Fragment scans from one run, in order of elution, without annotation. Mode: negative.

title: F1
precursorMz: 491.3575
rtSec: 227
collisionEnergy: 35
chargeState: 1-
mz: [86.3129, 100.1471, 134.4568, 143.7068, 173.4014, 173.4106, 185.7096, 197.6853, 234.5050, 351.1986, 361.5688, 379.2294, 435.6401, 445.6776]
RelativeIntensity: [21, 16, 16, 18, 65, 100, 19, 19, 19, 68, 17, 17, 21, 21]

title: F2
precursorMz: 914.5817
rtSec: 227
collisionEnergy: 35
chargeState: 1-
mz: [103.0091, 123.9118, 184.8044, 314.0593, 354.7959, 684.0585]
RelativeIntensity: [57, 67, 95, 96, 95, 100]

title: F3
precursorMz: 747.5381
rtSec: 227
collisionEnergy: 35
mz: [113.0237, 117.9231, 125.0967, 131.0779, 142.9646, 243.1210, 281.2477, 455.4183, 747.5385]
RelativeIntensity: [21, 8, 17, 11, 14, 13, 16, 16, 100]

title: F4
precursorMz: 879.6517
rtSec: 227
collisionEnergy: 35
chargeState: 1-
mz: [104.0354, 114.0374, 115.9461, 123.9054, 125.0964, 184.8080, 281.2468, 563.4022, 709.8042, 797.0980, 827.3582, 879.6508]
RelativeIntensity: [4, 5, 5, 6, 11, 8, 18, 12, 10, 12, 8, 100]

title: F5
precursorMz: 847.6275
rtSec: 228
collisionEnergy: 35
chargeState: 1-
mz: [123.9094, 167.1066, 185.1172, 199.0938, 202.9976, 261.2752, 281.2471, 297.2426, 406.9229, 435.9398, 583.3807, 629.6219, 649.4526, 847.6261]
RelativeIntensity: [5, 11, 8, 4, 5, 5, 19, 19, 6, 6, 6, 5, 5, 100]

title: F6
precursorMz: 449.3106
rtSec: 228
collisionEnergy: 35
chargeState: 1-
mz: [70.8774, 83.0497, 121.0652, 127.0393, 139.0757, 141.0905, 184.2253, 215.2315, 267.9541, 337.3104, 341.3047, 407.3517]
RelativeIntensity: [14, 34, 27, 27, 83, 13, 12, 15, 12, 15, 27, 100]

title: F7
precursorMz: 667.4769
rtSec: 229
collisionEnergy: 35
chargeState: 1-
mz: [98.9788, 192.8097, 284.7964, 357.8592, 430.8957, 607.5085]
RelativeIntensity: [86, 87, 100, 100, 98, 88]

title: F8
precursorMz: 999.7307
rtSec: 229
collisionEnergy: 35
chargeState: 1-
mz: [119.1613, 149.0419, 221.0859, 255.2314, 308.9228, 311.2208, 329.2316, 404.9533, 423.3843, 433.1240, 491.7162, 538.1860, 567.4583, 667.5967]
RelativeIntensity: [9, 13, 14, 100, 12, 47, 91, 13, 13, 13, 15, 14, 21, 16]

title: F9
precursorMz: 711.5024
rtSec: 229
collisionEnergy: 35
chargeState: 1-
mz: [85.0917, 222.1700, 222.2413, 236.9174, 281.2494, 438.8652, 624.8858]
RelativeIntensity: [16, 17, 16, 17, 100, 18, 18]

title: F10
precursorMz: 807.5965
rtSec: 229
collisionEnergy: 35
mz: [100.9330, 115.9201, 155.1072, 158.9744, 255.2319, 266.2227, 275.8192, 410.4513, 474.4008, 587.4214, 697.8424, 742.3091, 761.4203, 807.5956]
RelativeIntensity: [19, 15, 11, 25, 14, 8, 8, 8, 7, 9, 10, 10, 20, 100]

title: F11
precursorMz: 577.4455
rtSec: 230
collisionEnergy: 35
mz: [117.1542, 124.8756, 137.0405, 145.8902, 174.9555, 219.1741, 304.9127, 331.9946, 348.6548, 402.4444, 448.8249, 476.1034, 533.4560]
RelativeIntensity: [27, 26, 29, 28, 44, 98, 47, 34, 27, 28, 36, 37, 100]

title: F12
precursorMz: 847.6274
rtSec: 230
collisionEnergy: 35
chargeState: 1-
mz: [139.1120, 195.8826, 210.8337, 223.2155, 281.2473, 288.6830, 297.2413, 336.8856, 396.1215, 397.7381, 407.7014, 564.0891, 567.3898, 847.6259]
RelativeIntensity: [10, 8, 7, 7, 15, 8, 9, 9, 7, 10, 8, 8, 9, 100]

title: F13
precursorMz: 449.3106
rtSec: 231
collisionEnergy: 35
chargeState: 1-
mz: [83.0497, 123.9154, 126.0316, 126.8542, 127.0395, 139.0756, 194.7651, 341.3039, 345.7139, 350.3568, 407.3509, 407.7556]
RelativeIntensity: [34, 18, 18, 15, 36, 83, 16, 26, 17, 16, 100, 20]

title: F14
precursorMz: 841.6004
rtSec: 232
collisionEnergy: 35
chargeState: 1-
mz: [101.0948, 123.8592, 132.1553, 150.1211, 165.8301, 170.1856, 172.9878, 248.8608, 254.9359, 303.6963, 312.3790, 340.4141, 380.0193, 696.0698]
RelativeIntensity: [36, 48, 45, 52, 59, 49, 50, 60, 72, 61, 61, 68, 100, 71]

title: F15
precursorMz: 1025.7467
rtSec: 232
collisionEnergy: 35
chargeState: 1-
mz: [159.0371, 175.8180, 274.9965, 280.1778, 281.2469, 290.9444, 311.2207, 329.2318, 472.2773, 474.5802, 526.9717, 564.1872, 593.4763]
RelativeIntensity: [10, 9, 12, 13, 100, 10, 13, 68, 11, 12, 11, 10, 16]

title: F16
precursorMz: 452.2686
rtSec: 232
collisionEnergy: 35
mz: [84.9666, 119.1524, 144.1729, 152.1935, 170.1586, 199.0688, 215.9509, 242.9478, 258.2509, 408.3544]
RelativeIntensity: [55, 64, 66, 67, 54, 62, 63, 80, 67, 100]

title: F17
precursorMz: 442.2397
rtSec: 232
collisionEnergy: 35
mz: [69.0214, 93.0463, 102.9078, 170.9966, 171.0049, 207.8042, 218.9379, 266.9682, 276.1374, 341.6529]
RelativeIntensity: [75, 77, 86, 80, 100, 77, 71, 76, 77, 77]

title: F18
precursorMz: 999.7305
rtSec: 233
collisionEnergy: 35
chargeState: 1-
mz: [124.0923, 135.0818, 149.0331, 161.0062, 171.1017, 173.8203, 212.1276, 255.2315, 271.0399, 302.7810, 311.2206, 329.2322, 347.3492, 569.5414]
RelativeIntensity: [21, 18, 21, 20, 26, 21, 22, 100, 27, 24, 36, 65, 27, 27]

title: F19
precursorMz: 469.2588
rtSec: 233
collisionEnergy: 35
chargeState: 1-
mz: [248.8972, 269.0887, 314.1937, 315.0620, 333.0718, 423.1227]
RelativeIntensity: [25, 22, 24, 29, 100, 85]

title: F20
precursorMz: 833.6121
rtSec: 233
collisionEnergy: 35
mz: [100.9330, 105.0069, 155.1075, 222.2049, 236.1788, 243.1225, 255.2311, 256.7462, 281.2471, 417.6728, 538.5769, 787.4494, 833.6113]
RelativeIntensity: [6, 4, 8, 8, 6, 11, 21, 7, 13, 9, 8, 8, 100]

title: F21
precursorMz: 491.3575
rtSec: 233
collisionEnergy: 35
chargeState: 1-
mz: [89.0238, 94.0911, 100.9378, 170.1547, 192.0620, 197.0485, 227.1951, 323.1662, 351.1983, 351.9899, 379.2295, 467.4010]
RelativeIntensity: [20, 16, 17, 17, 18, 18, 19, 18, 100, 18, 46, 17]

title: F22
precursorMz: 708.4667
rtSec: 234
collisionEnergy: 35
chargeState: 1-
mz: [81.7097, 98.5331, 141.4498, 173.4037, 173.4132, 176.3498, 486.8244, 512.8561, 512.9929]
RelativeIntensity: [7, 7, 9, 100, 17, 9, 9, 10, 8]

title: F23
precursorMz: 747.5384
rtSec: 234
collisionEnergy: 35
mz: [113.0237, 125.0960, 144.1236, 153.0226, 168.9376, 182.8485, 190.1438, 208.8308, 281.2461, 321.0672, 332.7830, 458.8236, 668.5035, 747.5382]
RelativeIntensity: [16, 14, 12, 13, 12, 16, 16, 14, 23, 16, 15, 14, 20, 100]

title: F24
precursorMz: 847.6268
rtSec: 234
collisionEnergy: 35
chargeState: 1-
mz: [112.9846, 115.0372, 142.9588, 149.0661, 162.1909, 185.1179, 281.2473, 297.2419, 341.9149, 359.8431, 847.6265]
RelativeIntensity: [5, 4, 5, 5, 5, 7, 16, 9, 6, 6, 100]

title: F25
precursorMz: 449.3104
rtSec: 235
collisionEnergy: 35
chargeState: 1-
mz: [70.0323, 103.8776, 126.1136, 162.9902, 202.9861, 234.8400, 342.8651, 402.8429, 445.7394]
RelativeIntensity: [100, 82, 86, 81, 85, 91, 97, 94, 93]

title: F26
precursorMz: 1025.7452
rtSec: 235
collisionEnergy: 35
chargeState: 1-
mz: [158.8325, 177.9114, 234.2899, 281.2470, 311.2211, 312.7981, 329.2319, 415.3649, 452.6604, 641.4596, 762.8361, 809.0145, 885.7127, 921.6450]
RelativeIntensity: [14, 15, 14, 100, 30, 16, 71, 15, 14, 17, 17, 18, 16, 15]

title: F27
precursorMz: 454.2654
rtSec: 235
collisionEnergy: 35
mz: [95.0076, 109.0847, 123.8976, 123.9080, 147.1090, 232.8414, 242.1979, 396.2619, 425.9586]
RelativeIntensity: [81, 86, 88, 86, 87, 80, 88, 90, 100]

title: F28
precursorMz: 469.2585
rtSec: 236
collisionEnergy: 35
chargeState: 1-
mz: [89.1263, 112.9848, 234.9489, 315.0625, 333.0719, 423.1220]
RelativeIntensity: [29, 39, 30, 53, 100, 46]

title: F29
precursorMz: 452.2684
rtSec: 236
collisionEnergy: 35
mz: [72.7606, 81.3183, 82.6741, 135.4778, 173.4085, 178.1790, 361.0825]
RelativeIntensity: [12, 11, 12, 13, 100, 12, 12]

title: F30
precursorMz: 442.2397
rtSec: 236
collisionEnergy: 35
mz: [79.9181, 116.8858, 134.9429, 186.9222, 233.1337, 246.1886, 267.8903, 278.8147, 352.8487, 400.8062]
RelativeIntensity: [80, 92, 95, 75, 74, 89, 83, 71, 100, 89]

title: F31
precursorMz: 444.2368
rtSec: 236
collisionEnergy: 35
mz: [66.7596, 106.2756, 108.6384, 121.2227, 144.1732, 173.4032, 173.4122, 183.3374]
RelativeIntensity: [16, 13, 15, 16, 14, 100, 34, 14]

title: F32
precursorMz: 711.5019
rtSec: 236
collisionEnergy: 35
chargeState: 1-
mz: [134.0956, 150.8497, 156.0320, 164.8924, 205.2079, 248.2007, 251.8893, 281.2480, 304.9163, 309.9140, 346.7748, 402.2270, 410.1484]
RelativeIntensity: [71, 84, 85, 69, 96, 72, 85, 94, 100, 73, 75, 81, 78]

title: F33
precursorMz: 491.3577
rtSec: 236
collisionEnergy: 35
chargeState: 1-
mz: [79.9631, 89.0238, 100.9329, 105.1203, 156.0832, 157.8889, 162.1377, 256.1678, 258.1010, 477.2673, 478.8475]
RelativeIntensity: [51, 100, 48, 51, 48, 55, 51, 52, 47, 52, 70]

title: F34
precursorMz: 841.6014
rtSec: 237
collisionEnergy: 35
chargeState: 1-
mz: [94.0395, 95.1231, 97.9442, 106.8571, 114.1460, 131.9687, 258.7860, 273.0345, 302.9507, 341.2499, 487.0882, 623.8400, 791.3170, 795.5641]
RelativeIntensity: [53, 38, 37, 57, 58, 58, 73, 77, 76, 77, 75, 87, 81, 100]

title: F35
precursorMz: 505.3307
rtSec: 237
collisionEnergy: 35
mz: [102.8898, 107.0747, 128.9937, 212.7783, 271.3280, 367.8219, 396.8836, 459.3249]
RelativeIntensity: [16, 15, 15, 14, 15, 16, 16, 100]

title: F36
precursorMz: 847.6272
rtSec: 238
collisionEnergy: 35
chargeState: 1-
mz: [136.1027, 169.1416, 196.2236, 209.0029, 281.2484, 297.2417, 401.4626, 540.9157, 583.3829, 588.5433, 680.1287, 702.4739, 706.5154, 847.6260]
RelativeIntensity: [6, 6, 7, 6, 18, 11, 8, 7, 9, 8, 8, 8, 8, 100]

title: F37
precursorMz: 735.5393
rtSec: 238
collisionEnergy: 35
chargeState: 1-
mz: [99.0081, 111.0809, 112.9844, 114.1547, 162.0369, 190.0706, 255.2309, 300.7928, 465.9718, 557.8804, 735.5391]
RelativeIntensity: [18, 17, 11, 12, 16, 12, 25, 18, 18, 16, 100]

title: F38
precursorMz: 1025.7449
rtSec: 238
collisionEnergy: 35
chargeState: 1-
mz: [104.9832, 123.9881, 127.0110, 162.9909, 281.2470, 363.9807, 450.1918, 459.7330, 623.4442, 640.4485, 679.8541, 686.9276]
RelativeIntensity: [26, 53, 27, 42, 100, 46, 47, 42, 51, 48, 53, 46]

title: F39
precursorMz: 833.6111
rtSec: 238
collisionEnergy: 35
mz: [97.0437, 115.9944, 169.0411, 210.8091, 281.2479, 284.2594, 359.8366, 436.1724, 544.1790, 564.8162, 652.0653, 681.9420, 743.8356, 833.6105]
RelativeIntensity: [7, 8, 10, 14, 21, 12, 11, 14, 13, 14, 13, 13, 14, 100]

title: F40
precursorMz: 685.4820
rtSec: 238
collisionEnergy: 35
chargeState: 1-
mz: [136.9669, 381.4001, 403.2679, 508.3242]
RelativeIntensity: [30, 41, 41, 100]

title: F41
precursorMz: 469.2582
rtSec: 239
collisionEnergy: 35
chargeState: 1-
mz: [99.9777, 100.8845, 105.1330, 112.9848, 124.0573, 165.8317, 265.0754, 311.1916, 333.0721, 376.3285, 423.1210]
RelativeIntensity: [24, 25, 24, 30, 29, 30, 27, 24, 100, 25, 45]

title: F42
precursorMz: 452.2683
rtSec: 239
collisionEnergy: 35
mz: [102.0069, 123.9722, 125.8887, 130.0225, 133.0619, 237.0153]
RelativeIntensity: [75, 86, 93, 78, 100, 88]

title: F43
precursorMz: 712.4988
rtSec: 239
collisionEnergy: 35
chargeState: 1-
mz: [87.6419, 89.1851, 139.9910, 173.4054]
RelativeIntensity: [7, 7, 6, 100]

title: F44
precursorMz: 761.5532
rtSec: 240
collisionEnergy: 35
mz: [119.0331, 123.9492, 184.8162, 273.9691, 391.1036, 495.1026, 569.4468, 573.9073, 647.0468, 701.5209, 761.5533]
RelativeIntensity: [17, 18, 21, 21, 24, 24, 20, 31, 25, 61, 100]

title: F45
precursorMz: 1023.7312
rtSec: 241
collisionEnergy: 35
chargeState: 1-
mz: [208.9495, 281.2466, 389.4471, 487.1666, 529.3903, 1021.0726]
RelativeIntensity: [66, 100, 81, 96, 91, 88]

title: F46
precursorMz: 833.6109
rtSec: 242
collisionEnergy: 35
mz: [95.9654, 132.1502, 155.1073, 181.1223, 192.7993, 237.2607, 257.8273, 349.0984, 371.9363, 558.8943, 833.6125]
RelativeIntensity: [7, 13, 16, 15, 12, 13, 14, 15, 14, 14, 100]

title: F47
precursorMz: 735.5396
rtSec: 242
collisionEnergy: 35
mz: [99.0080, 111.0808, 125.0902, 147.1709, 155.1069, 162.1574, 172.8879, 230.2521, 253.8313, 255.2308, 336.8643, 598.6451, 725.2953, 735.5383]
RelativeIntensity: [14, 18, 10, 10, 12, 13, 13, 14, 14, 25, 15, 15, 14, 100]

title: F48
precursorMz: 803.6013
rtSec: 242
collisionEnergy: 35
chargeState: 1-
mz: [123.9294, 125.0967, 130.9210, 169.0341, 210.8079, 279.2303, 324.2393, 335.7506, 367.1654, 485.1999, 682.1626, 737.7142, 803.5992]
RelativeIntensity: [18, 39, 14, 18, 22, 23, 22, 23, 19, 24, 24, 23, 100]

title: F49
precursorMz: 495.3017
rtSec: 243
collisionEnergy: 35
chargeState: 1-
mz: [72.9693, 93.0295, 111.0043, 165.8505, 166.1849, 190.7745, 197.0150, 198.9934, 291.0076, 374.8750, 392.2210, 459.3249, 470.1694]
RelativeIntensity: [8, 9, 9, 8, 8, 8, 10, 8, 9, 9, 10, 100, 9]

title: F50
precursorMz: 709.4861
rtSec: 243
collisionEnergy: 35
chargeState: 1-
mz: [123.9265, 161.8743, 281.2486, 483.8246]
RelativeIntensity: [71, 63, 100, 68]

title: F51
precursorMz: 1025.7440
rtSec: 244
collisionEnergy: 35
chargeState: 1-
mz: [127.8455, 144.1170, 153.1706, 163.0237, 188.7746, 203.1942, 238.2740, 307.3578, 329.2326, 429.3716]
RelativeIntensity: [75, 69, 68, 69, 81, 72, 76, 98, 96, 100]

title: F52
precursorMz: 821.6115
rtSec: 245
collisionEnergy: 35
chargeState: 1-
mz: [125.0964, 160.1386, 187.0961, 255.2318, 281.2473, 297.2403, 325.0297, 374.9367, 471.1467, 538.4252, 655.0071, 761.5496, 775.5709, 821.6115]
RelativeIntensity: [20, 10, 13, 13, 17, 9, 8, 9, 9, 9, 9, 17, 22, 100]

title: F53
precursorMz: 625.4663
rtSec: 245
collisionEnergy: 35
mz: [125.0965, 199.1698, 221.1537, 236.1030, 293.1742, 315.0613, 316.9555, 443.3000, 447.1592, 483.1581, 579.2536, 579.4019, 588.0900, 625.4695]
RelativeIntensity: [83, 55, 42, 38, 49, 64, 40, 100, 64, 39, 42, 56, 40, 46]

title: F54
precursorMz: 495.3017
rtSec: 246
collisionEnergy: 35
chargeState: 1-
mz: [291.9279, 332.1804, 333.7338, 359.3597, 459.3256]
RelativeIntensity: [19, 18, 17, 19, 100]

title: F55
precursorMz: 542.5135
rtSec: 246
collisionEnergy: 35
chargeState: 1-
mz: [108.1149, 114.8926, 155.9586, 165.2134, 174.9327, 260.0779, 294.0963]
RelativeIntensity: [92, 95, 97, 90, 100, 96, 98]

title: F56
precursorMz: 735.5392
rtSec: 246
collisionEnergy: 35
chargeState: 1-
mz: [94.0761, 99.0082, 113.9805, 154.0000, 164.0011, 176.8878, 208.2294, 292.2387, 310.2658, 389.4066, 507.1160, 552.3110, 720.2643, 735.5400]
RelativeIntensity: [9, 13, 11, 14, 14, 15, 15, 15, 15, 18, 20, 17, 18, 100]

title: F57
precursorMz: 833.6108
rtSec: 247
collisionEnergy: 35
mz: [100.9332, 102.1287, 106.1262, 124.0304, 136.8838, 184.8309, 191.7846, 225.1115, 255.2306, 346.2275, 441.5247, 737.1327, 833.6110]
RelativeIntensity: [10, 8, 8, 11, 9, 11, 12, 13, 20, 13, 14, 16, 100]

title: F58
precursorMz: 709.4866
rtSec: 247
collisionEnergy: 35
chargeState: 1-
mz: [128.1250, 281.2487, 316.1151, 408.3953, 421.4317]
RelativeIntensity: [65, 100, 57, 56, 60]

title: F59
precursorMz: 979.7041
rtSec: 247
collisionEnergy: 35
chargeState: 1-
mz: [111.8976, 118.0380, 118.1080, 118.1379, 138.9736, 143.0497, 171.0018, 175.7992, 189.8305, 219.0426, 332.6855, 333.3568, 811.9970, 849.0737]
RelativeIntensity: [65, 57, 77, 57, 91, 65, 80, 82, 81, 84, 89, 86, 99, 100]

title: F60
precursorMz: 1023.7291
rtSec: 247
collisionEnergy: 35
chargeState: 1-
mz: [124.0497, 193.0009, 281.2469, 772.3186]
RelativeIntensity: [67, 86, 97, 100]

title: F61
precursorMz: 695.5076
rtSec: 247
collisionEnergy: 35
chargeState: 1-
mz: [88.9731, 89.0765, 114.9584, 171.8346, 308.3321, 332.1672, 521.2386]
RelativeIntensity: [62, 62, 58, 75, 66, 100, 66]

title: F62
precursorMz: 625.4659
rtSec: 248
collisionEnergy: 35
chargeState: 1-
mz: [94.0230, 100.9332, 125.0964, 188.9361, 199.1695, 221.1539, 236.1039, 243.8604, 293.1746, 315.0619, 443.2996, 579.2554]
RelativeIntensity: [36, 42, 100, 35, 45, 45, 59, 35, 71, 49, 72, 50]

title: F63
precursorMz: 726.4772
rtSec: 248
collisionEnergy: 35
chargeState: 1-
mz: [94.8769, 99.9100, 102.0047, 112.9857, 114.0631, 118.9641, 122.0686, 185.2375, 446.8040, 472.4124]
RelativeIntensity: [29, 27, 31, 100, 29, 34, 30, 32, 34, 50]

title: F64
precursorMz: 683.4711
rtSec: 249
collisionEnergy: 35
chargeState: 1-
mz: [99.9713, 100.9328, 438.7472, 505.3182, 637.4149]
RelativeIntensity: [10, 12, 11, 100, 53]

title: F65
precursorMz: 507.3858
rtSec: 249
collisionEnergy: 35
mz: [71.9509, 80.1025, 80.9196, 84.1052, 118.0925, 257.7417, 305.9135, 327.6502, 461.3318, 507.3856]
RelativeIntensity: [2, 2, 2, 2, 2, 2, 2, 2, 19, 100]

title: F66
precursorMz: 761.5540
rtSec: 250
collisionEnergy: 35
mz: [84.0670, 85.0723, 111.0806, 138.0983, 173.0804, 267.1940, 294.8434, 324.6904, 502.0014, 596.7860, 761.5534]
RelativeIntensity: [12, 9, 15, 16, 19, 35, 22, 21, 25, 26, 100]

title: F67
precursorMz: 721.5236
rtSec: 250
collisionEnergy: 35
mz: [102.0910, 146.1507, 150.1377, 283.8152, 458.0384, 721.5276]
RelativeIntensity: [38, 39, 38, 40, 41, 100]

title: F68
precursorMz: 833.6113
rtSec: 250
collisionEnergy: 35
mz: [98.0600, 123.8672, 197.1173, 242.1541, 251.8391, 255.2316, 295.2256, 297.2420, 306.8318, 329.0812, 676.8542, 833.6110]
RelativeIntensity: [5, 9, 12, 9, 9, 15, 10, 14, 9, 10, 11, 100]

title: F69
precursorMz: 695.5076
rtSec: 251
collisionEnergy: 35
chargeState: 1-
mz: [90.8716, 128.1234, 142.1613, 166.1630, 257.0973, 284.7316, 308.0629, 393.9520, 544.1128]
RelativeIntensity: [70, 91, 85, 79, 73, 100, 91, 90, 96]

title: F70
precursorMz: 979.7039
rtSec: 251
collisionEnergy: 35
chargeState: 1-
mz: [142.0388, 145.8540, 153.0621, 239.9238, 255.2315, 358.7073, 621.2338, 778.0433, 841.0583]
RelativeIntensity: [58, 63, 65, 70, 84, 75, 77, 100, 89]

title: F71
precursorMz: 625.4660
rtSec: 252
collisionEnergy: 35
mz: [125.0966, 205.0731, 257.9896, 293.1744, 315.0597, 315.2032, 354.6858, 443.6597, 447.1591, 512.8868, 579.2537]
RelativeIntensity: [77, 53, 52, 67, 45, 42, 51, 47, 71, 53, 100]

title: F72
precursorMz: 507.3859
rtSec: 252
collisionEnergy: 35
mz: [86.0907, 225.8167, 263.2184, 291.7034, 330.3557, 345.0823, 365.2132, 375.0971, 379.2295, 461.3330, 478.0054, 507.3858]
RelativeIntensity: [1, 1, 1, 1, 1, 2, 2, 1, 3, 9, 1, 100]

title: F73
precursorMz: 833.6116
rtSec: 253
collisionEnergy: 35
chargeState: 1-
mz: [94.9503, 174.9420, 179.0191, 181.1223, 207.0906, 225.1121, 270.9294, 293.7544, 325.6785, 636.3431, 683.4628, 699.5574]
RelativeIntensity: [33, 57, 46, 61, 54, 100, 57, 52, 64, 65, 62, 88]

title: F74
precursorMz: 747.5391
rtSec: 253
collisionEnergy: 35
mz: [99.1135, 102.9795, 108.8581, 170.8361, 245.1472, 310.7825, 320.1576, 343.7686, 747.5388]
RelativeIntensity: [16, 12, 12, 17, 21, 20, 21, 22, 100]

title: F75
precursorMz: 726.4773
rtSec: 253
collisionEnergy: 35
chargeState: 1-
mz: [112.9857, 158.0088, 180.0588, 194.8469, 201.9422, 211.1935, 233.0149, 274.9233, 303.1504, 377.1847, 516.9910]
RelativeIntensity: [100, 33, 32, 33, 33, 37, 29, 31, 36, 36, 33]

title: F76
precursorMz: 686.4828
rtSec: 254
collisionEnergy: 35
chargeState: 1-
mz: [172.1435, 508.3242, 593.9440, 640.4219]
RelativeIntensity: [38, 55, 34, 100]

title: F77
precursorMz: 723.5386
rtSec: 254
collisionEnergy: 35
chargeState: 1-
mz: [87.9471, 113.0245, 118.0529, 233.9665, 257.0554, 321.8199, 343.7266, 383.0894, 385.0786, 536.6235, 621.4750, 723.5457]
RelativeIntensity: [20, 81, 19, 22, 18, 21, 18, 16, 19, 21, 19, 100]

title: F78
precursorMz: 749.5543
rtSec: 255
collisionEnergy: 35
mz: [97.0653, 113.0238, 125.0963, 187.0963, 255.2315, 267.1948, 297.2422, 337.1764, 352.9901, 511.3253, 615.7988, 689.5195, 733.0527, 749.5541]
RelativeIntensity: [10, 14, 34, 13, 14, 9, 10, 8, 8, 11, 9, 25, 8, 100]

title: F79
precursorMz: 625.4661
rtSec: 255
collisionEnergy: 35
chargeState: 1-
mz: [100.9331, 100.9541, 125.0965, 173.9185, 199.1693, 221.1534, 236.1039, 276.9217, 293.1751, 394.1936, 447.1566, 522.7691, 579.2531, 580.3739]
RelativeIntensity: [68, 41, 73, 45, 44, 71, 70, 41, 67, 41, 100, 43, 86, 50]

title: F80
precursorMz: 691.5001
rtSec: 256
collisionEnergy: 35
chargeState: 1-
mz: [89.0797, 123.9137, 237.7784, 308.6928, 389.8227, 627.5173, 631.4797, 645.5285, 667.3422]
RelativeIntensity: [10, 14, 12, 11, 10, 39, 100, 84, 11]

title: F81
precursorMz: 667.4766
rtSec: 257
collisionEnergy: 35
mz: [123.9659, 145.9177, 179.8504, 242.1542, 353.8153, 364.4381, 396.2360, 405.4206]
RelativeIntensity: [68, 69, 89, 73, 87, 100, 80, 83]

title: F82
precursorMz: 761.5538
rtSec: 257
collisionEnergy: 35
mz: [93.0023, 109.9132, 111.0809, 122.9722, 126.9050, 174.9554, 177.0067, 255.2315, 282.0315, 293.2119, 385.7803, 397.4555, 761.5542]
RelativeIntensity: [19, 21, 43, 26, 27, 31, 34, 77, 35, 35, 39, 43, 100]

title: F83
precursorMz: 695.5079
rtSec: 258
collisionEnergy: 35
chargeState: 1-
mz: [117.0867, 172.8409, 559.2768, 634.8121]
RelativeIntensity: [83, 100, 90, 92]

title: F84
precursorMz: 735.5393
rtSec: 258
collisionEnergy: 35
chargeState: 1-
mz: [102.8756, 103.8622, 114.1107, 153.8723, 161.0963, 174.0320, 225.1130, 291.2309, 339.8252, 421.8716, 586.6977, 589.2230, 590.4951, 735.5391]
RelativeIntensity: [6, 6, 7, 9, 8, 11, 10, 13, 9, 12, 11, 12, 13, 100]

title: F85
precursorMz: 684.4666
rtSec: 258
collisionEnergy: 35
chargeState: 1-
mz: [100.9328, 112.9850, 124.9553, 140.9885, 179.0838, 276.3454, 281.7877, 334.9318, 355.2115, 394.2745, 400.4835, 506.3204, 540.6927, 612.3264]
RelativeIntensity: [30, 68, 30, 29, 30, 33, 27, 29, 30, 28, 28, 100, 27, 33]

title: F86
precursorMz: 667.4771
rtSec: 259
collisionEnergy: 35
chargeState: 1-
mz: [113.0243, 123.8686, 141.1083, 154.9823, 394.3936, 551.4575, 653.6347]
RelativeIntensity: [83, 100, 72, 64, 81, 78, 87]

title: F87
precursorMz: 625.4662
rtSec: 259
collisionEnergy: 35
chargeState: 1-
mz: [100.9331, 102.0540, 123.8582, 154.9304, 236.1047, 236.9745, 246.3023, 275.0215, 293.1735, 364.9933, 447.1584, 569.5487, 579.2542, 614.7544]
RelativeIntensity: [55, 43, 56, 49, 47, 47, 57, 46, 60, 46, 100, 48, 75, 54]

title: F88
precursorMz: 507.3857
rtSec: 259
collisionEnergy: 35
mz: [126.9168, 140.0188, 176.9516, 269.9319, 337.1814, 393.8751, 431.0404, 461.3332, 507.3855]
RelativeIntensity: [2, 2, 2, 2, 2, 2, 2, 7, 100]

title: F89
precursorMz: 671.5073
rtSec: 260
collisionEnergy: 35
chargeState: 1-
mz: [207.1038, 230.7440, 253.2179, 269.9074]
RelativeIntensity: [95, 93, 100, 88]

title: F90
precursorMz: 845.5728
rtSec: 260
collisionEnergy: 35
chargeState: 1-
mz: [100.9331, 117.0771, 125.0963, 281.2454, 286.8181, 333.7597, 574.2270, 777.5855, 845.5725]
RelativeIntensity: [22, 20, 40, 34, 30, 38, 32, 76, 100]

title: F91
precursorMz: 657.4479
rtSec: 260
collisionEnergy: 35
mz: [95.8865, 112.9853, 235.0394, 248.9605, 284.8342, 316.8860, 372.9403, 409.9375, 466.1116]
RelativeIntensity: [75, 100, 80, 82, 80, 96, 92, 90, 79]

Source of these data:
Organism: Homo sapiens
Instrument: Obitrap ID-X Tribrid
Clinical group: deceased body donor
Method: HILIC, negative ESI, metabolomics
Time: 2-10 days (fresh, pre-placement)
Material: tibial bone
Decomposition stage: Fresh
Study: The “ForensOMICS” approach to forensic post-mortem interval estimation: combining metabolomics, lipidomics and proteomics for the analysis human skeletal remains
